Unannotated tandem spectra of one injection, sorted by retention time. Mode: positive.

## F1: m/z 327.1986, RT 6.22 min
85.0995:30 91.0535:26 105.0686:18 108.0545:20 127.0412:18 131.0883:19 151.1121:18 152.0725:15 155.1094:32 171.0049:23 175.1450:16 179.1856:22 185.0272:22 195.0793:27 224.0854:18 285.2784:20 310.2653:28 327.1989:100

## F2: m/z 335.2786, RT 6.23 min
86.1043:23 89.0597:43 109.1048:13 128.0268:15 133.0856:21 141.1649:22 151.0986:14 163.0788:15 172.1141:14 175.1160:18 178.1121:15 195.0805:16 195.1236:47 227.0863:13 229.2175:24 313.1082:19 326.1802:13 335.2766:100

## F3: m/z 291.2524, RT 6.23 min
83.0474:34 89.0603:72 111.0446:35 119.0808:35 123.1148:60 133.0860:46 135.1147:33 151.0960:100 152.1010:40 162.1433:35 165.1008:41 174.0548:41 186.0982:35 221.1922:42 229.2122:38 242.1453:33 251.2029:40 291.2491:82

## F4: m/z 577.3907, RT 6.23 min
127.0805:3 131.0848:4 155.0998:5 188.1568:3 195.1110:3 227.1264:3 251.1588:3 277.1847:3 328.1796:3 385.3136:4 453.2683:3 541.3411:4 543.4175:3 545.3600:3 557.3615:3 575.3470:7 575.4034:4 577.3910:100

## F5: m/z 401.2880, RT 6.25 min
109.1049:5 119.0852:4 122.0649:4 133.0865:5 145.1012:5 151.0971:13 171.1387:4 253.2059:5 277.2246:4 283.2646:5 299.1600:9 319.2873:9 320.2942:7 382.3148:5 383.3283:4 399.2524:4 399.3055:8 401.2879:100

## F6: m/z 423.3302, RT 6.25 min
89.0575:32 97.0638:16 117.0906:17 121.0676:16 131.0748:21 133.0853:20 155.1086:26 218.0586:17 253.2173:17 273.2477:17 283.1761:21 299.1609:25 341.2648:100 342.2646:24 391.1542:17 406.2958:17 421.2155:19 423.3309:74

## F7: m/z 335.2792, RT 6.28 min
89.0596:44 91.0490:32 91.0642:30 109.1048:53 133.0876:62 151.1096:35 165.1366:36 169.1150:32 191.1520:44 199.1528:33 215.1444:36 217.1963:29 219.1196:29 261.1010:40 294.2333:29 319.2216:30 325.1184:30 335.2766:100

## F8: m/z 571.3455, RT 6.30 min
99.0430:27 109.1016:32 155.1046:32 171.0982:46 184.0764:39 227.1276:100 227.2151:27 381.2296:42 383.2416:50 399.2374:91 400.2407:25 514.3430:30 553.3359:75 554.3431:26 555.4354:27 568.4136:27 569.3604:30 571.3514:55

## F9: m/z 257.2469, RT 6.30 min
95.0879:30 97.1049:36 103.0710:29 117.0890:30 125.1281:27 133.1013:27 137.0918:31 145.1227:38 149.0429:25 161.1314:30 172.1262:31 179.1829:36 181.1201:31 189.1317:32 212.2007:36 223.1550:27 230.2579:26 257.2498:100

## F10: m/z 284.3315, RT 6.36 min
135.1134:1 169.1199:1 265.2159:1 265.2472:1 268.3003:1 284.3324:100

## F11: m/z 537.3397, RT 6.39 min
125.0950:17 133.0830:10 138.1063:7 151.1131:7 171.1008:7 177.1292:7 193.1207:9 209.1531:8 213.1081:7 227.1282:14 245.1398:10 275.2000:15 276.2010:9 517.3005:7 519.3377:14 534.3127:7 535.3291:13 537.3397:100

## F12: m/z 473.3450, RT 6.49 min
109.0634:21 116.0887:16 133.0865:32 144.0757:26 163.1093:19 165.1264:20 183.1705:21 220.1096:18 225.1612:16 227.2004:100 228.2032:34 233.1519:25 325.1974:18 376.2171:16 413.3328:18 455.3405:22 471.3322:56 473.3417:51

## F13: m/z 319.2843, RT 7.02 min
85.1020:6 89.0593:53 90.0748:7 93.0730:8 113.1318:11 133.0858:26 151.0965:100 152.0989:11 155.1032:8 213.2242:11 226.1021:7 246.1124:7 252.1685:8 257.2507:17 277.2249:7 295.1688:7 309.6708:7 319.2861:39

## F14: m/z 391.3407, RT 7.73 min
89.0591:49 97.1033:13 127.1474:19 133.0860:31 147.1149:13 149.0292:29 153.1213:13 156.0925:13 169.1047:14 177.1119:14 195.1216:67 205.1336:14 228.0161:12 230.7500:11 237.1262:13 347.3208:17 359.2045:14 391.3402:100

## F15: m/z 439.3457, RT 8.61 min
99.0779:3 122.0738:3 123.0819:3 161.1354:2 163.1526:2 167.1072:3 175.1478:2 177.1276:4 191.1852:2 216.1167:3 233.1521:4 233.1819:3 234.1570:4 239.1634:2 301.2137:3 303.2289:2 437.3351:3 439.3447:100

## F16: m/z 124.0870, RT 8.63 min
83.0612:3 84.0433:2 124.0868:100

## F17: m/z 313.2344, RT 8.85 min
118.0700:5 141.9859:4 149.0262:5 151.1084:4 151.1499:4 157.1251:4 162.1056:5 163.1425:5 168.0311:5 181.0877:5 201.0569:5 209.1164:5 238.1223:5 239.1665:7 245.1122:4 283.1648:6 290.9894:4 313.2352:100

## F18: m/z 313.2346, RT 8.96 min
93.0690:5 121.0610:5 137.0942:4 154.0797:4 183.1377:3 203.0999:3 207.0342:3 225.0388:3 232.1563:4 235.1739:3 257.2509:3 271.1511:4 293.2220:5 299.0646:4 301.0688:4 311.1765:3 311.2151:4 313.2347:100

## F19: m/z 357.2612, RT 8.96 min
107.0772:4 113.1304:4 149.1279:3 152.0652:3 173.0989:4 184.1372:4 193.1610:4 201.0764:3 261.1236:4 283.1645:3 311.1625:4 315.1801:4 321.2408:3 341.1334:4 355.1616:3 355.2365:5 355.2818:21 357.2610:100

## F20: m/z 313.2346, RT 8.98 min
113.1326:3 123.1193:3 125.0948:3 150.0252:4 156.0826:3 160.1145:4 187.0624:3 217.1672:3 225.0419:3 227.0206:3 276.0410:3 289.0729:3 294.6837:3 295.1617:4 300.1005:3 311.1837:6 311.2126:4 313.2354:100

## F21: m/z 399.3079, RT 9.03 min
97.1010:4 147.1125:4 165.1060:4 172.1325:5 177.1715:5 186.1444:6 189.1153:5 215.0949:4 219.1109:5 229.1943:5 242.1176:5 299.1613:8 365.7333:6 381.2000:5 397.2881:5 397.3357:10 397.3814:7 399.3081:100

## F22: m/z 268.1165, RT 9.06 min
87.0451:13 99.0784:8 101.0634:23 111.1180:10 125.1327:7 133.1015:8 141.0918:9 172.0960:40 173.0990:8 186.1131:45 187.1188:8 194.0769:10 210.0921:8 225.1226:7 231.1761:8 249.1456:12 251.1969:7 268.1155:100

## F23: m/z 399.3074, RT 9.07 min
105.0708:5 109.1008:5 113.1347:6 133.1061:5 147.1202:7 173.1022:4 177.0076:4 189.1702:6 199.0776:5 212.0098:5 229.0801:5 243.2110:5 285.2561:4 341.1558:4 361.2611:5 397.2883:9 397.3898:9 399.3079:100

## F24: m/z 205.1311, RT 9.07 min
87.0441:13 90.9732:18 101.0604:13 107.0876:11 119.0614:13 130.0864:11 141.0871:19 144.1028:19 150.0837:24 163.0968:12 164.0935:17 165.1367:16 175.0821:16 178.0619:16 178.1192:12 186.1019:17 187.0869:20 205.1304:100

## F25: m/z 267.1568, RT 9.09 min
87.0422:4 101.0596:7 105.0341:4 172.0979:29 186.1129:29 187.1122:6 192.1154:4 194.0780:4 196.0733:4 207.1717:4 208.0956:4 225.1046:4 248.1593:4 249.1459:5 249.1830:4 250.1362:6 265.1431:6 267.1585:100

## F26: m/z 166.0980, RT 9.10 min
107.0629:13 110.0542:10 124.0866:46 125.0761:11 148.0448:10 148.0859:22 149.0874:12 166.0997:100

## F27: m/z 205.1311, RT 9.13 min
87.0459:12 101.0586:9 130.0874:14 136.0975:8 159.0196:8 160.0894:8 162.1080:7 164.1495:9 165.1098:12 169.0814:8 173.0728:9 178.1217:9 183.9728:11 186.1092:4 187.0964:12 187.1150:10 188.1057:13 205.1307:100

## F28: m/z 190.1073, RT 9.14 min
87.0439:5 87.0614:13 88.0728:7 98.0319:7 107.0878:8 108.0567:7 130.0854:50 132.0805:7 149.0649:8 149.0819:6 150.1082:8 155.1700:2 157.0877:10 159.0874:10 172.0778:11 188.2280:2 190.1079:100

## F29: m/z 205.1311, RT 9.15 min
85.0377:12 101.0586:17 102.0644:11 119.9764:12 130.0871:16 132.0988:13 144.0638:13 144.1057:14 148.0738:12 160.0812:15 162.0676:12 163.0891:15 165.1112:12 172.1039:14 178.1168:16 189.1209:13 191.1412:13 205.1315:100

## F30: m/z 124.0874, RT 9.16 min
83.0584:1 96.0559:1 105.9523:2 107.0547:1 124.0872:100

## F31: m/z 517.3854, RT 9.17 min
85.0634:8 89.0625:8 139.1082:8 145.0654:8 149.0965:8 195.1363:10 205.1081:8 216.1080:9 232.1232:12 233.1157:70 235.1301:35 261.1452:13 301.1761:8 361.1478:8 508.7546:8 515.3818:18 515.4434:16 517.3849:100

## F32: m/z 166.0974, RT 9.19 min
82.0271:13 108.0050:15 111.0782:13 122.0716:12 123.0532:17 124.0878:60 125.0838:49 125.1069:14 148.0919:11 166.0973:100

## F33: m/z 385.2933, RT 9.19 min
97.0658:10 172.0935:10 173.1304:9 177.1319:8 181.0909:8 202.1237:11 249.1404:8 259.2478:9 280.1486:8 298.2471:8 303.0904:10 312.2753:8 324.2159:15 349.2149:12 367.3473:8 374.7380:11 383.3124:20 385.2905:100

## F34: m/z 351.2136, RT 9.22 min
151.0977:9 153.1017:7 170.0964:8 175.1110:9 177.1161:7 195.1230:10 197.1018:9 217.0853:9 251.2127:11 284.8299:8 291.1521:8 313.2036:8 333.2043:24 333.2958:9 334.3034:7 335.2837:12 349.1940:35 351.2142:100

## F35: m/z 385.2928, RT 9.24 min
106.0615:7 109.0655:10 197.1242:8 233.2210:8 242.2076:8 250.1143:9 257.0057:8 285.2159:7 291.1929:8 318.1309:8 326.2597:8 338.3452:8 341.1999:8 350.1965:7 353.1865:9 368.3731:7 383.3029:9 385.2920:100

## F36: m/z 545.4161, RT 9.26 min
110.0721:28 111.0889:23 136.0907:16 149.0966:13 215.1419:17 217.0648:13 247.8276:14 261.1445:92 267.2634:12 275.0084:12 289.1859:15 305.1326:14 333.1908:13 436.3601:14 467.3097:14 537.3646:17 543.4073:42 545.4156:100

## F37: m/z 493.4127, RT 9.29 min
81.0684:16 98.9845:100 172.8664:13 185.1316:14 211.1143:21 233.0875:14 261.1111:14 323.2422:31 345.2126:17 369.3469:14 402.3529:14 449.3751:15 451.3567:17 457.3338:38 458.1836:16 458.3368:14 477.2680:14 491.3062:19

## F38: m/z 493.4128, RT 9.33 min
98.9841:100 101.0646:29 123.0488:33 189.0279:28 207.0973:24 211.1075:42 217.2023:28 231.0280:31 235.1314:29 265.1390:24 267.1616:39 273.0730:26 296.2352:26 323.2345:39 325.1975:27 431.2584:28 451.3027:24 491.3624:32

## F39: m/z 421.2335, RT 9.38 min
133.1038:12 140.1065:13 146.9810:13 153.0569:11 157.1051:17 166.0756:11 172.0909:12 172.1430:11 254.1035:11 268.1277:11 269.2396:17 321.1399:16 351.2202:11 391.2449:14 405.1569:11 419.2306:16 419.2794:20 421.2325:100

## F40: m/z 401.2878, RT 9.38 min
123.1149:3 141.1249:3 147.1198:3 158.9570:3 167.1714:4 172.1378:3 176.1464:4 189.0471:4 190.9022:3 199.0748:3 255.2017:4 299.1611:4 341.3173:4 381.3517:5 386.2746:4 399.3077:100 399.3521:8 401.2885:60

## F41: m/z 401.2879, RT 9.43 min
97.1011:3 201.1669:4 207.1060:5 212.8850:4 245.0936:5 247.1270:3 299.1613:5 332.8279:4 345.1220:5 365.2017:4 365.2625:3 399.2509:7 399.3070:100 401.2891:57

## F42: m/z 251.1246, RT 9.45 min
80.9450:11 106.0636:12 123.0886:13 126.0552:11 164.0783:9 165.0934:17 172.0965:14 180.1425:7 181.0937:14 183.0681:14 194.7811:2 207.1004:18 208.1029:17 209.0935:11 233.1209:13 236.0898:12 251.1239:100

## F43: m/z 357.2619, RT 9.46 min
127.0862:1 169.0893:2 170.0290:1 172.0909:1 183.1030:1 209.0819:1 213.1084:1 242.8484:1 273.1422:1 273.7503:1 291.0674:1 311.1488:1 323.1860:1 341.2036:2 355.1695:2 355.2823:21 355.3419:1 357.2619:100

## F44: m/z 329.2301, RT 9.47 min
144.1116:11 165.0908:9 197.1214:11 207.1375:10 212.1807:12 251.1623:8 259.9943:9 261.1046:8 270.1375:10 270.2813:9 283.1247:8 286.0054:9 295.1938:8 302.1844:12 311.2189:11 327.2480:8 327.3415:8 329.2306:100

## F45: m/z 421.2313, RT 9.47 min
105.0606:41 109.0614:28 146.9816:27 152.0728:24 171.1357:33 172.0988:25 221.0561:35 223.1107:27 229.1013:23 305.0700:40 312.2017:26 333.2161:24 339.1319:28 373.1965:32 419.2224:47 419.2521:29 419.2896:24 421.2280:100

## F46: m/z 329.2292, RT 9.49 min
83.0620:9 97.0736:8 99.0442:10 162.9875:8 183.1056:8 199.1136:9 225.0390:8 229.1373:9 245.1152:8 263.1356:10 265.8837:8 285.2124:13 293.2113:9 295.2062:11 327.1399:9 327.1845:9 327.2596:11 329.2309:100

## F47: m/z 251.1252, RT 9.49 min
101.0566:18 107.0855:19 137.0943:16 151.0912:20 159.1099:17 166.1243:9 172.1008:20 175.1241:12 181.8943:15 191.1494:10 193.1114:10 205.9203:17 208.1314:19 211.1162:20 215.8041:8 225.1374:14 235.1223:14 251.1256:100

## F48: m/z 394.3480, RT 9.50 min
89.0587:14 111.1117:13 119.0874:13 133.0831:14 134.0895:24 147.1198:13 150.0252:14 159.1187:26 169.1228:17 170.9868:13 175.1504:12 177.1690:15 207.1030:15 221.0013:14 349.2038:16 377.3275:25 378.3317:33 394.3455:100

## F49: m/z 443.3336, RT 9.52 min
149.1353:9 157.1001:6 162.9977:5 165.1622:6 196.1121:6 201.1610:6 202.1096:8 239.2278:7 299.2779:8 307.1916:6 312.2542:10 410.3272:6 425.3830:6 440.5056:6 441.1825:6 441.3011:7 441.3530:8 443.3325:100

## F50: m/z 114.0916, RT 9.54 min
86.0583:8 110.0039:1 114.0900:100

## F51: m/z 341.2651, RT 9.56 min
103.0529:13 206.0916:14 227.0926:14 227.1615:12 235.1742:15 247.1019:11 252.9993:12 257.1523:13 263.1355:16 284.1190:15 289.2150:13 301.1382:12 305.2193:12 321.2019:12 339.1755:13 339.2529:12 339.3589:15 341.2674:100

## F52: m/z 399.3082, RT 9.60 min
86.0694:2 107.0877:2 129.0955:3 136.0605:2 161.1326:3 167.0416:3 172.0930:2 196.1040:2 200.0744:2 239.0529:2 254.1024:4 285.1488:2 299.1637:3 310.2763:2 311.3032:2 397.2886:4 397.3311:2 399.3092:100

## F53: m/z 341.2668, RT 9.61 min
90.9752:21 109.0822:17 163.0588:15 181.1178:12 191.0754:26 192.1018:24 206.2601:7 248.1469:18 254.1898:14 265.1647:15 281.0679:18 301.1418:34 309.2092:11 337.3880:16 339.0991:7 339.1733:15 339.2455:22 341.2671:100

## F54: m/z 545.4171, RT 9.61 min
95.0880:16 108.0899:27 229.1344:21 233.1163:89 234.1178:17 255.2337:16 263.0776:14 267.1627:15 306.1371:18 313.2326:34 314.2355:14 357.2859:17 415.4498:14 542.4489:17 543.4123:37 543.4200:33 543.8857:19 545.4171:100

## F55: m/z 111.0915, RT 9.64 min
99.5131:22 101.1727:5 108.5182:15 111.0913:100

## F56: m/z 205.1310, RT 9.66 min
87.0404:9 101.0656:16 119.0659:5 130.0866:10 137.0712:12 144.1018:12 163.0849:9 165.1114:11 175.1086:8 178.1219:17 187.0953:15 187.1252:12 188.0864:10 192.8245:1 205.1305:100

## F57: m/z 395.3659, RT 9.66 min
99.1176:24 114.0905:21 125.1328:23 138.0902:20 159.0825:21 159.1176:33 187.1551:24 203.0635:20 206.0147:20 211.1772:20 221.1169:26 226.9476:25 242.2016:20 268.1110:20 315.3043:20 377.3310:68 393.2303:20 395.3659:100

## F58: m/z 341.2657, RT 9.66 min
112.0506:13 123.0798:11 125.0906:10 133.0993:8 141.0542:12 160.0469:8 163.0791:12 163.1223:9 181.0884:7 204.0676:7 217.0811:10 277.1787:8 279.0918:8 285.0751:10 299.1649:11 315.0749:11 339.3445:11 341.2680:100

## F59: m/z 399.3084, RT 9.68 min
101.0548:3 101.0968:3 124.0832:3 133.1040:3 179.0025:2 252.1372:2 253.1483:3 254.0970:3 255.0561:2 294.1215:3 299.1719:9 317.1747:3 354.9789:3 397.1947:3 397.2273:3 397.3361:3 397.3971:2 399.3081:100

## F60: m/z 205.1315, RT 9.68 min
87.0461:17 88.0431:16 95.0649:18 101.0578:12 119.0616:17 130.0867:12 143.0826:15 144.0999:17 147.0646:12 162.1235:16 163.9588:12 175.1218:12 176.1177:20 178.1236:12 179.1249:20 180.9815:13 182.9768:18 205.1304:100

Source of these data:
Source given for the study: environmental samples
MS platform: maXis
Study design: MS/MS data were collected from surfaces inside houses along a gradient of urbanization in the Amazon. Samples are from walls and floors in kitchens, bedrooms and living rooms of villages.
Sample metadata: material: house surface swab; setting: houses along an urbanization gradient, Amazon
Dataset: Amazon urbanization - housing analysis
MassIVE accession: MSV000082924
